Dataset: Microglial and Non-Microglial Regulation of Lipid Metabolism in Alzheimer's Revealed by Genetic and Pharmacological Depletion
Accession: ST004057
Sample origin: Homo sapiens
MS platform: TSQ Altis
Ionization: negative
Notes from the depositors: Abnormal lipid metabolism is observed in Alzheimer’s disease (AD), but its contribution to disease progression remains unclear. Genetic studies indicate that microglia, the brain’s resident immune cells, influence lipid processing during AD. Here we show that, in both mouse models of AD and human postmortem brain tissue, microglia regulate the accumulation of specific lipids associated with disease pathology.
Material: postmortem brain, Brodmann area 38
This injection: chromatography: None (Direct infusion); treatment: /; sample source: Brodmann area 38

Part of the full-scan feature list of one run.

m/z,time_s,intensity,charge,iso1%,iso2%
705.0,18,7.1e4,-,-,-
947.7,18,6.5e4,-,-,-
671.8,18,6.1e4,-,-,-
940.1,18,4.7e4,-,-,-
725.6,19,1.6e5,-,-,-
682.4,19,1.1e5,-,-,-
741.3,19,1.0e5,-,-,-
713.1,19,9.1e4,-,-,-
756.5,19,9.1e4,-,-,-
612.8,19,8.3e4,-,-,-
625.2,19,7.5e4,-,-,-
899.7,19,6.5e4,-,-,-
957.6,19,3.2e4,-,-,-
859.5,20,8.9e4,-,-,-
613.8,20,7.8e4,-,-,-
853.8,20,7.3e4,-,-,-
904.8,20,7.1e4,-,-,-
620.9,20,7.1e4,-,-,-
909.8,20,6.7e4,-,-,-
872.5,20,6.3e4,-,-,-
928.9,20,5.3e4,-,-,-
673.7,20,5.2e4,-,-,-
951.9,20,5.1e4,-,-,-
897.6,20,5.0e4,-,-,-
669.5,20,4.9e4,-,-,-
732.9,20,4.6e4,-,-,-
993.7,20,4.4e4,-,-,-
947.2,20,4.2e4,1,94,-
927.9,20,4.0e4,-,-,-
943.1,20,3.9e4,-,-,-
977.4,20,3.8e4,1,94,-
787.5,21,8.8e4,-,-,-
758.1,21,8.2e4,-,-,-
800.9,21,7.9e4,-,-,-
861.6,21,7.6e4,-,-,-
626.4,21,7.4e4,-,-,-
951.4,21,6.0e4,-,-,-
986.4,21,5.2e4,-,-,-
959.2,21,3.8e4,-,-,-
738.1,22,1.3e5,-,-,-
699.6,22,9.4e4,-,-,-
739.8,22,8.4e4,-,-,-
659.4,22,7.6e4,-,-,-
697.5,22,7.2e4,-,-,-
633.2,22,6.4e4,-,-,-
690.7,22,6.3e4,-,-,-
619.3,22,9.7e4,-,-,-
702.3,22,8.0e4,-,-,-
616.4,22,7.9e4,-,-,-
637.7,22,7.7e4,-,-,-
633.8,22,7.1e4,-,-,-
612.0,22,6.8e4,-,-,-
622.3,22,6.7e4,-,-,-
898.3,22,6.3e4,-,-,-
707.3,22,6.1e4,-,-,-
650.1,22,6.1e4,-,-,-
954.7,22,5.7e4,-,-,-
902.2,22,5.4e4,-,-,-
938.0,22,4.6e4,-,-,-
931.8,22,3.7e4,-,-,-
989.6,22,3.7e4,-,-,-
735.4,23,1.1e5,-,-,-
655.1,23,7.8e4,-,-,-
705.5,23,6.8e4,-,-,-
801.5,23,6.8e4,-,-,-
732.1,23,6.4e4,-,-,-
733.4,23,6.4e4,-,-,-
647.4,23,6.0e4,-,-,-
995.0,23,5.6e4,-,-,-
944.5,23,5.5e4,1,93,-
892.7,23,5.5e4,-,-,-
900.7,23,5.1e4,-,-,-
880.8,23,4.7e4,-,-,-
975.3,23,4.5e4,-,-,-
606.9,24,1.0e5,-,-,-
649.2,24,8.7e4,-,-,-
906.6,24,8.6e4,-,-,-
913.5,24,8.3e4,-,-,-
868.8,24,7.3e4,-,-,-
692.4,24,7.1e4,-,-,-
943.9,24,6.8e4,-,-,-
871.7,24,6.5e4,-,-,-
877.7,24,5.9e4,-,-,-
965.8,24,5.9e4,-,-,-
856.1,24,5.0e4,-,-,-
964.3,24,4.8e4,-,-,-
935.4,24,4.2e4,-,-,-
830.0,24,3.8e4,-,-,-
805.5,25,1.5e6,1,49,20
698.2,25,9.1e4,-,-,-
651.1,25,8.7e4,-,-,-
683.1,25,8.1e4,-,-,-
882.5,25,7.9e4,-,-,-
631.4,25,7.7e4,-,-,-
639.1,25,7.5e4,-,-,-
862.2,25,7.1e4,-,-,-
671.2,25,6.9e4,-,-,-
611.1,25,6.8e4,-,-,-
907.0,25,6.8e4,-,-,-
664.1,25,6.8e4,-,-,-
